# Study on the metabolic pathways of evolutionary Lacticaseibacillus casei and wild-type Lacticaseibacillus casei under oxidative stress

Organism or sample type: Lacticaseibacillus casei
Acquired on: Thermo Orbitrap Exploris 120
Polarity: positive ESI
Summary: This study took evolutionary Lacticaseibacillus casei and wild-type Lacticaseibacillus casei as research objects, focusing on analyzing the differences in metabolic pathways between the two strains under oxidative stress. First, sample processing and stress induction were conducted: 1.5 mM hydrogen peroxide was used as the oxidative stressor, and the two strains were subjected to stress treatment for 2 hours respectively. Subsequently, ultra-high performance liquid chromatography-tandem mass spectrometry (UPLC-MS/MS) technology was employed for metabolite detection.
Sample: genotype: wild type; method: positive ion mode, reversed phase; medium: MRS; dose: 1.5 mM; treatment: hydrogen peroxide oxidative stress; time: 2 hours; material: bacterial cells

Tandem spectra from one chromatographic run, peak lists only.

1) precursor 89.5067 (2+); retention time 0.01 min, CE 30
strong (>30%): 77.9988 87.0040 113.9636
medium (5-30%): 42.0338 68.9935 82.9965 89.5067 131.9742
weak (<5%): 78.5005 98.5119

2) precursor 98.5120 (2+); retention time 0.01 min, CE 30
strong (>30%): 77.9988 87.0040 113.9636
medium (5-30%): 56.9423 68.9935 78.9989 82.9964 89.5068 98.5122 131.9744
weak (<5%): 78.5002 88.0044 96.0095

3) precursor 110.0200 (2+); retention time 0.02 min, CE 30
strong (>30%): 77.9987 87.0040 89.5066 113.9635
medium (5-30%): 68.9934 78.5001 82.9965 98.5119 131.9741
weak (<5%): 90.0081

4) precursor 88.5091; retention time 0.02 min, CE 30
strong (>30%): 77.0011 77.9987 86.0063 87.0040
medium (5-30%): 42.0338 67.9958 68.9934 81.9989 82.9966

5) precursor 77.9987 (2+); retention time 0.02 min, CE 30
strong (>30%): 77.9987 87.0041 113.9637
medium (5-30%): 42.0336 42.8425 72.9371 89.2329 131.9731 147.0359

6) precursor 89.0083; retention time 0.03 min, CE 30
strong (>30%): 77.9987 87.0040
medium (5-30%): 42.0338 68.9934 82.9966
weak (<5%): 77.0010

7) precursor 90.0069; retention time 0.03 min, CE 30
strong (>30%): 77.9987 87.0040
medium (5-30%): 42.0338 68.9934 78.9987 82.9965
weak (<5%): 88.0043

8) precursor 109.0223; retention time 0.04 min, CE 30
strong (>30%): 77.9987 87.0040
medium (5-30%): 42.0338 68.9934 77.0011 86.0063

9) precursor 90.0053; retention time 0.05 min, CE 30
strong (>30%): 77.9988 87.0040
medium (5-30%): 42.0338 68.9935 78.9990 82.9965 88.0041

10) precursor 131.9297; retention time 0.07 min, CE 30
strong (>30%): 86.0964 113.9637
medium (5-30%): 72.9371 90.9032 90.9475 131.9297

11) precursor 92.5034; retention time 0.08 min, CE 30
strong (>30%): 80.9955 90.0007
medium (5-30%): 42.0338 79.9965 89.0019

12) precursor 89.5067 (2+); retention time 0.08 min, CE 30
strong (>30%): 77.9988 87.0040 113.9636
medium (5-30%): 42.0338 68.9935 82.9966 131.9743
weak (<5%): 78.4999 89.5069

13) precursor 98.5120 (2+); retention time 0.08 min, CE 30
strong (>30%): 77.9988 87.0041 113.9635
medium (5-30%): 45.5886 50.0817 56.9647 68.9937 71.0492 78.9990 79.6678 82.2107 82.9966 88.0040 89.5068 90.3285 98.5124 131.9749

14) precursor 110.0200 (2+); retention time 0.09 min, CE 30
strong (>30%): 77.9987 87.0040 89.5067 113.9636
medium (5-30%): 68.9935 82.9965 98.5120 131.9742
weak (<5%): 78.5002 78.9989 87.5054 88.0043 99.5122

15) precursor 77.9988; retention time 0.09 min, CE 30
strong (>30%): 72.9372 77.9988
medium (5-30%): 46.4709 46.7927 47.4600 48.2365 62.2085 67.0922

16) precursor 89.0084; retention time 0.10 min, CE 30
strong (>30%): 77.9988 87.0040
medium (5-30%): 42.0338 68.9935 77.0012 82.9966
weak (<5%): 86.0063

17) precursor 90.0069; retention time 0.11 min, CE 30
strong (>30%): 77.9988 87.0040
medium (5-30%): 42.0338 68.9934 78.9990 82.9965 88.0045

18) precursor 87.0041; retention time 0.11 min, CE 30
strong (>30%): 42.0337 43.0179 44.0493 45.0334 46.0289 69.0335 69.0699 70.0734 77.9989 78.0719 85.0066 87.0041

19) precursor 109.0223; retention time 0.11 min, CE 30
strong (>30%): 77.9987 87.0040
medium (5-30%): 42.0338 68.9934 77.0011 86.0064

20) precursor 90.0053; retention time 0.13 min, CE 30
strong (>30%): 77.9987 87.0040
medium (5-30%): 42.0338 68.9935 82.9966 88.0041
weak (<5%): 78.9991

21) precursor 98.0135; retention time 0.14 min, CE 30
strong (>30%): 77.9987 87.0041
medium (5-30%): 42.0339 56.9647 82.9970 86.9571

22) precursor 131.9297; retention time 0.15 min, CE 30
strong (>30%): 86.0964 113.9637
medium (5-30%): 72.9372 90.9034 131.9297
weak (<5%): 90.9477

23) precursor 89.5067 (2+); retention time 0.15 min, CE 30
strong (>30%): 77.9988 87.0040 113.9636
medium (5-30%): 42.0338 68.9935 82.9966 89.5069 131.9742
weak (<5%): 77.5004 78.5001 98.5120

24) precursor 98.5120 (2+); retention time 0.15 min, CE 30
strong (>30%): 77.9988 87.0040 113.9636
medium (5-30%): 68.9932 71.0490 78.9989 82.9962 88.0044 89.5070 98.5119 104.2868 108.4388 131.9742 169.6285 182.4416

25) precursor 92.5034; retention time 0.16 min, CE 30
strong (>30%): 80.9955 90.0006
medium (5-30%): 42.0337 44.0302 79.9966 89.0019

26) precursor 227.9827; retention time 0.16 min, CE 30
strong (>30%): 60.0564 86.0964 100.1122 148.9682 163.9406

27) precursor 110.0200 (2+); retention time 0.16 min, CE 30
strong (>30%): 77.9988 87.0040 89.5067 113.9636
medium (5-30%): 68.9935 78.5003 82.9965 98.5120 131.9742
weak (<5%): 78.9989 87.5052 88.0042 90.5069 99.5121

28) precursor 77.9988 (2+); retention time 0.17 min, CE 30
strong (>30%): 42.0339 72.9374 77.9988 87.0042 113.9634
medium (5-30%): 41.0518 44.7803 67.5725 97.0454

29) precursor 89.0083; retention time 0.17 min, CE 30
strong (>30%): 77.9988 87.0040
medium (5-30%): 42.0338 68.9935 82.9965
weak (<5%): 77.0011 86.0064

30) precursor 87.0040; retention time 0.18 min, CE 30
strong (>30%): 42.0338 43.0178 44.0496 45.0335 46.0650 59.0494 69.0699 70.0650 72.9369 77.9985 85.0069 87.0041

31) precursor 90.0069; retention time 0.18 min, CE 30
strong (>30%): 77.9988 87.0041
medium (5-30%): 42.0339 68.9935 78.9989 82.9966 88.0041

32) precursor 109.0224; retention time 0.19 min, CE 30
strong (>30%): 77.9988 87.0040
medium (5-30%): 42.0338 68.9934 77.0011 86.0064

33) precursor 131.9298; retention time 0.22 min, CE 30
strong (>30%): 86.0964 113.9637
medium (5-30%): 72.9372 90.9032 90.9478 131.9296
weak (<5%): 89.9398

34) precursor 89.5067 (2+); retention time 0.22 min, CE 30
strong (>30%): 77.9988 87.0040 113.9636
medium (5-30%): 42.0338 68.9935 82.9965 89.5067 131.9745
weak (<5%): 78.5000 87.5052

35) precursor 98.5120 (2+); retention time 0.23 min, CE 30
strong (>30%): 77.9988 87.0041 113.9636
medium (5-30%): 47.5863 56.9649 68.9938 71.0491 75.2864 78.9989 81.1113 82.9966 88.0043 89.5069 98.5120
weak (<5%): 124.3348 131.9747 138.9454 152.3979 158.8654

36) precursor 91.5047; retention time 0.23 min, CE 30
strong (>30%): 89.0020
medium (5-30%): 42.0339 79.9967 88.0041
weak (<5%): 78.9989

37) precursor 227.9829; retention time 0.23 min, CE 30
strong (>30%): 86.0963 100.1119 163.9405 167.1900 215.8878

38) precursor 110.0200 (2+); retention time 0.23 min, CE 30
strong (>30%): 77.9988 87.0040 89.5067 113.9636
medium (5-30%): 68.9935 82.9965 88.0042 98.5120 131.9742
weak (<5%): 78.5002 78.9989 87.5055 90.0082 90.5069 99.5122

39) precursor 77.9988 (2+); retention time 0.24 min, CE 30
strong (>30%): 42.0339 77.9987 87.0041 113.9635
medium (5-30%): 41.1496 44.5766 47.3161 54.0390 67.7336 69.9359

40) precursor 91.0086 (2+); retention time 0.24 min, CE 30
strong (>30%): 78.9989 88.0042 89.0019
medium (5-30%): 42.0338 79.9966 97.0095 99.5121 115.9640 133.9745
weak (<5%): 79.4980 83.9968 88.5043 93.0021 116.9718 117.9594 135.9701

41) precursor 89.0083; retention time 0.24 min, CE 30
strong (>30%): 77.9988 87.0040
medium (5-30%): 42.0338 68.9934 77.0011 82.9965
weak (<5%): 86.0068

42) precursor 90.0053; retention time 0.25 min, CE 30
strong (>30%): 77.9988 87.0041
medium (5-30%): 42.0338 68.9935 78.9988 82.9965 88.0044

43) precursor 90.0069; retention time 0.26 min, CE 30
strong (>30%): 77.9988 87.0041
medium (5-30%): 42.0338 68.9935 78.9990 82.9965 88.0043

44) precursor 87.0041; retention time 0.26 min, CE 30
strong (>30%): 42.0338 43.0177 45.0336 46.0651 59.0495 69.0336 69.0699 70.0652 77.9987 87.0039

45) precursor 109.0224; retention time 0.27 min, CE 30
strong (>30%): 77.9988 87.0040
medium (5-30%): 42.0338 77.0011 86.0064
weak (<5%): 68.9935

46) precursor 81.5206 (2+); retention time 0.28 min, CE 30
strong (>30%): 67.5099 70.0126 79.0179
medium (5-30%): 42.0339 49.4992 56.9648 58.5046 76.5151 79.0542 81.5204 88.0232 90.5257 99.0334
weak (<5%): 53.0386 79.5197

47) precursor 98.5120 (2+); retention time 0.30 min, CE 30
strong (>30%): 77.9987 87.0040 113.9636
medium (5-30%): 71.0491 78.4996 78.9989 82.9967 88.0043 89.5066 98.5123 115.5526 117.2048 131.9740

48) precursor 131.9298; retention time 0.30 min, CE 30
strong (>30%): 86.0964 113.9637
medium (5-30%): 72.9372 90.9031 131.9297
weak (<5%): 89.9398 90.9475

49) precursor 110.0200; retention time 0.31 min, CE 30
strong (>30%): 77.9987 87.0040
medium (5-30%): 42.0338 68.9934 82.9966 88.0043
weak (<5%): 78.9989

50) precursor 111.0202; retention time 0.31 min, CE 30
strong (>30%): 78.9989 88.0042
medium (5-30%): 42.0338 77.9988 87.0041 89.0018 97.0095
weak (<5%): 69.9936 79.9967 83.9967 90.0082 99.0135 100.0140

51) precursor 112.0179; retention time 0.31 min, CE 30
strong (>30%): 79.9967 89.0019
medium (5-30%): 42.0338 70.9418 88.0042 98.0072 100.0140
weak (<5%): 78.9989 90.0005 91.0091 101.0110
